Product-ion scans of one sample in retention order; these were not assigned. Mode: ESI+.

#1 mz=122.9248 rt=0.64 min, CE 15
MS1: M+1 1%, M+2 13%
large [above 25% of base peak]: m/z 101.076 103.019 103.955 106.086 106.872 107.068 107.115 108.865 112.111 117.073 118.847 119.082 120.930 120.957

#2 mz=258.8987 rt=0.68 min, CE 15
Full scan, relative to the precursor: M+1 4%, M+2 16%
large [above 25% of base peak]: m/z 115.090 140.940 142.946 144.055 147.114 164.930 195.113 198.070 200.870 202.888
small [below 25%]: m/z 124.998 138.973 144.050 185.960 198.881

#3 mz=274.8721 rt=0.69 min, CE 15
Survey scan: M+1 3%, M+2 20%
large [above 25% of base peak]: m/z 124.937 137.021 142.949 147.110 158.930 173.054 173.076 201.047 201.930 202.886 213.122 218.202 218.859 218.866 256.982 259.131
small [below 25%]: m/z 112.074 112.894 113.018 114.893 124.884 137.070 180.901 198.089 206.173 214.010 215.967 232.114

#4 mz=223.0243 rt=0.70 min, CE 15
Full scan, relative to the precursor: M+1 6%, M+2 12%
large [above 25% of base peak]: m/z 164.935

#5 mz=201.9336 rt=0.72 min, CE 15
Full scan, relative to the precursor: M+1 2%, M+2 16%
large [above 25% of base peak]: m/z 102.866 102.873 103.933 104.124 104.863 106.892 108.847 109.033 110.031 113.041 113.074 123.870 123.919 135.928 139.176 139.819 143.026 143.034 144.909 147.086 148.957 149.983 158.206 160.121 166.096 170.016 175.113 175.169 175.951 176.003 176.056 181.990 185.133 188.074 189.191 195.196

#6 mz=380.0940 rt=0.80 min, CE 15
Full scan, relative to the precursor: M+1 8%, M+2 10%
large [above 25% of base peak]: m/z 151.063 164.928 178.042 185.964 186.910 194.238 202.941 212.850 216.013 218.938 220.937 246.930 247.937 306.007 307.013 310.343
small [below 25%]: m/z 156.123 164.932 183.060 201.943 208.837 218.858 218.946 219.017 220.862 222.919 229.976 231.966 232.926 233.053 242.107 305.124 305.975 336.970 364.966 380.096

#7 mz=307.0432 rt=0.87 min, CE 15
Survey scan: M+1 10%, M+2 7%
large [above 25% of base peak]: m/z 161.072 174.038 175.001 178.096 251.114 307.045
small [below 25%]: m/z 113.950 116.939 117.045 130.941 133.079 135.079 143.920 143.949 152.956 157.975 160.166 161.061 161.066 166.097 171.931 176.004 178.102 185.092 187.786 213.120 231.886 237.073 244.781 265.923 266.891 272.169 274.074 277.289 298.987 300.822

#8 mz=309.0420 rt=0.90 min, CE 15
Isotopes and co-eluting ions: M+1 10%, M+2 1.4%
large [above 25% of base peak]: m/z 140.017 178.098 181.006 181.011
small [below 25%]: m/z 108.070 112.021 121.008 125.048 128.072 130.088 133.074 135.091 140.080 147.068 149.007 161.070 161.077 162.023 163.083 164.936 166.032 166.097 167.078 175.003 181.073 195.119 200.041 208.061 212.076 225.130 234.912 236.179 251.110 251.120 267.095 290.163

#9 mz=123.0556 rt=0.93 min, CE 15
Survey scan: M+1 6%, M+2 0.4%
large [above 25% of base peak]: m/z 123.055
small [below 25%]: m/z 100.035 101.108 101.930 106.029 107.032 109.841 111.918 115.905 118.068

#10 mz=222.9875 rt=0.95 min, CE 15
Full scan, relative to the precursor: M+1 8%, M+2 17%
large [above 25% of base peak]: m/z 108.080 122.087 137.021 139.855 165.099 171.150 181.061 191.041 195.110 204.125 204.793

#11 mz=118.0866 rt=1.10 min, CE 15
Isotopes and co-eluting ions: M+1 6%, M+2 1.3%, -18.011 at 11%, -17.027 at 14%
large [above 25% of base peak]: m/z 118.088

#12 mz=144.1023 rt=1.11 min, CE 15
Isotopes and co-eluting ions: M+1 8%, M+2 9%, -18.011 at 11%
large [above 25% of base peak]: m/z 144.101
small [below 25%]: m/z 108.045 118.063 130.061

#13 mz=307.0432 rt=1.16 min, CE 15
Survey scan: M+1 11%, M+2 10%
large [above 25% of base peak]: m/z 112.039 113.115 116.016 118.942 119.062 120.077 128.067 130.063 130.069 131.045 132.083 136.934 139.034 140.020 144.102 156.078 162.023 162.090 163.024 163.965 164.114 174.993 178.095 178.100 191.084 193.005 198.108 202.967 215.973 216.117 216.126 233.059 246.109 257.071 264.119 277.234

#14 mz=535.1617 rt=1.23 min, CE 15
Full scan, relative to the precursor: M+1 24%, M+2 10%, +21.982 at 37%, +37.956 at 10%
large [above 25% of base peak]: m/z 127.032 186.107 218.078 491.172
small [below 25%]: m/z 125.018 126.026 130.049 136.060 137.046 159.004 177.035 181.060 184.089 185.037 185.097 186.100 187.109 217.071 219.080 230.100 231.042 243.047 256.075 257.078 288.044 288.065 306.076 362.128 363.130 364.128 492.173 493.174

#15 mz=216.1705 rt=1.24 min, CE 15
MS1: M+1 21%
large [above 25% of base peak]: m/z 100.076 147.998 158.002
small [below 25%]: m/z 112.115 118.922 119.083 121.028 128.048 142.887 156.100 157.964 158.078 158.980 159.017 159.056 162.862 163.947 174.995 175.961 175.981 176.007 198.963 198.969 200.967

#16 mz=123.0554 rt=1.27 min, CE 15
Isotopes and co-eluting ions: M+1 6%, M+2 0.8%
large [above 25% of base peak]: m/z 105.133 115.020 123.055
small [below 25%]: m/z 105.045 106.031 106.994 109.038 110.882

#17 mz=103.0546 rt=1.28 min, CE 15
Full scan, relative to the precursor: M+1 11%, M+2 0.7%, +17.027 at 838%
large [above 25% of base peak]: m/z 103.054
small [below 25%]: m/z 103.176

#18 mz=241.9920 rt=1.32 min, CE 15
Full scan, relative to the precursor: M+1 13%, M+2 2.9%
large [above 25% of base peak]: m/z 200.966
small [below 25%]: m/z 137.045 157.961 199.966 201.969 218.980

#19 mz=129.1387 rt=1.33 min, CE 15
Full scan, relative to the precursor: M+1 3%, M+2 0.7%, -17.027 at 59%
large [above 25% of base peak]: m/z 103.055

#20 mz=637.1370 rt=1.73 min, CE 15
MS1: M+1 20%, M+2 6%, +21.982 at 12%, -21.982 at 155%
large [above 25% of base peak]: m/z 278.073 362.043 364.039 378.060 379.051 507.100 508.096 637.136
small [below 25%]: m/z 167.044 177.063 221.053 233.003 234.003 234.997 251.059 251.064 279.059 279.073 279.079 280.063 296.085 297.086 317.025 319.023 320.032 321.039 363.042 363.051 377.054 378.047 462.078 506.099 508.084 509.097 619.119 619.137

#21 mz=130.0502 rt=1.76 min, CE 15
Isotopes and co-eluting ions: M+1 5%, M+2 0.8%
large [above 25% of base peak]: m/z 100.020 103.059 104.122 110.872 110.959 111.116 115.015 116.092 118.923 122.838 122.846 128.085 130.052

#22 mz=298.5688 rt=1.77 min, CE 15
large [above 25% of base peak]: m/z 107.060 122.082 125.056 137.069 154.050 156.065 165.068 186.020 193.111 211.067 211.073 215.046 233.037 239.117 247.060 252.179 257.072 291.069
small [below 25%]: m/z 112.088 121.075 123.951 151.082 166.952 168.103 171.147 177.033 181.063 183.075 185.036 188.191 202.120 216.039 243.042 243.992 257.082 273.053

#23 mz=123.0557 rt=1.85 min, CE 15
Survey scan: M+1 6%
large [above 25% of base peak]: m/z 123.055
small [below 25%]: m/z 105.045

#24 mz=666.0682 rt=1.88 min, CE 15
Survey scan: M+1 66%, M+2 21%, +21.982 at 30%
large [above 25% of base peak]: m/z 146.945 154.018 195.973 231.043 288.063 289.015 290.955 292.954 298.999 299.985 359.992 362.008
small [below 25%]: m/z 124.992 172.956 172.960 182.014 185.037 187.970 198.975 212.978 223.016 227.997 229.981 252.995 255.997 258.983 260.985 270.984 271.990 283.023 284.029 317.013 344.000 361.002 393.983 666.072

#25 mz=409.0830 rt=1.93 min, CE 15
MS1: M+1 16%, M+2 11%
large [above 25% of base peak]: m/z 185.038 231.043
small [below 25%]: m/z 107.061 139.032 153.065 186.042 199.071 232.046 233.038

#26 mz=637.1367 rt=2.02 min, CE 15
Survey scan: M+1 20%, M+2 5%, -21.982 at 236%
large [above 25% of base peak]: m/z 363.046 364.042 377.054 378.057 379.053 507.100 508.095 637.138
small [below 25%]: m/z 167.043 177.063 178.066 203.042 221.053 233.002 234.998 251.062 252.063 278.074 279.055 279.061 279.076 280.060 296.083 318.021 319.019 320.037 322.027 362.045 380.057 451.075 462.077 463.075 506.093 509.098 618.130 619.123

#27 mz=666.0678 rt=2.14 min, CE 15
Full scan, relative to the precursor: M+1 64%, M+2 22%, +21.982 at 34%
large [above 25% of base peak]: m/z 110.975 139.981 142.946 146.942 154.020 155.998 172.960 182.013 185.038 187.971 195.974 198.974 200.954 228.001 231.043 252.995 258.982 273.967 288.066 289.018 290.956 292.957 299.002 310.011 317.007 343.997 359.997 362.004 362.012
small [below 25%]: m/z 128.988 189.987 255.997 256.990 286.972 329.022 361.002

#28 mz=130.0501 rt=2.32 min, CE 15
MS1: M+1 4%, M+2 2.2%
large [above 25% of base peak]: m/z 103.864 112.110 112.116 112.424 123.389

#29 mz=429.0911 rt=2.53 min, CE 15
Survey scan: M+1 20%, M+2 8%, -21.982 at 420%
large [above 25% of base peak]: m/z 180.006 180.026 429.092
small [below 25%]: m/z 119.035 125.105 136.063 152.903 159.029 169.983 176.083 179.840 180.895 181.011 186.105 187.927 189.086 191.980 196.021 204.833 222.016 236.028 251.162 258.039 270.034 276.030 286.794 294.037 294.677 295.038 300.012 308.166 325.113 348.851 412.991 414.209 423.076

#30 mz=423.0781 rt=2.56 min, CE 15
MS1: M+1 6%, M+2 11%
large [above 25% of base peak]: m/z 109.993 110.978 114.000 115.001 116.015 127.035 139.119 155.979 156.010 158.045 159.028 160.035 165.990 169.967 173.987 174.010 184.012 188.014 189.955 190.016 192.030 202.914 214.015 220.884 234.922 237.965 262.895 274.156 275.974 277.045 278.153 291.031 332.303 363.002 413.698 423.080

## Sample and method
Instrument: Waters SYNAPT G2-S
